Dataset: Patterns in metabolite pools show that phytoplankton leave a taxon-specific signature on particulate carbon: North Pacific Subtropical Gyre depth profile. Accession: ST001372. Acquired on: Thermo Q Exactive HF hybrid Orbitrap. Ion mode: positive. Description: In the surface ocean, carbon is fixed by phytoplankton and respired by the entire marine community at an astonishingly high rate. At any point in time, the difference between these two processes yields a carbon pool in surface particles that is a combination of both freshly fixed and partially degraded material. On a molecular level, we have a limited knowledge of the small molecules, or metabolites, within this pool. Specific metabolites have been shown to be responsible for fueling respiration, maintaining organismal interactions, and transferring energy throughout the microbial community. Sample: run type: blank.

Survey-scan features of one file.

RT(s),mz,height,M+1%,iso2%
41,515.892,2.6e6,-,-
41,311.929,2.3e6,-,-
41,476.907,2.0e6,18,-
41,204.957,2.0e6,11,17
41,583.879,1.8e6,-,-
41,651.867,1.6e6,-,-
41,414.868,1.4e6,-,-
41,164.067,1.3e6,-,-
41,612.882,1.3e6,22,-
41,618.831,1.3e6,-,-
41,482.856,1.2e6,-,-
41,278.893,1.2e6,-,-
41,346.881,1.2e6,-,-
41,141.051,1.2e6,16,16
41,550.844,1.2e6,-,-
41,128.020,1.1e6,-,-
41,153.033,1.1e6,-,-
41,686.818,9.4e5,-,-
41,175.954,8.4e5,-,-
41,754.806,8.3e5,-,-
41,192.062,7.4e5,-,-
41,748.857,7.0e5,-,-
41,799.831,7.0e5,42,-
41,855.830,6.9e5,-,-
41,822.794,6.2e5,-,-
42,226.952,1.2e8,3,1
42,362.926,3.7e7,6,2
42,430.914,3.3e7,7,3
42,158.964,3.0e7,2,1
42,294.939,2.7e7,4,2
42,220.935,1.9e7,3,-
42,90.977,1.8e7,1,-
42,193.974,6.0e6,4,-
42,544.895,1.6e6,17,-
42,107.967,1.5e6,-,-
42,719.855,1.4e6,-,-
42,441.887,1.1e6,-,-
42,509.875,1.1e6,-,-
42,402.903,1.1e6,-,-
42,305.912,1.0e6,-,-
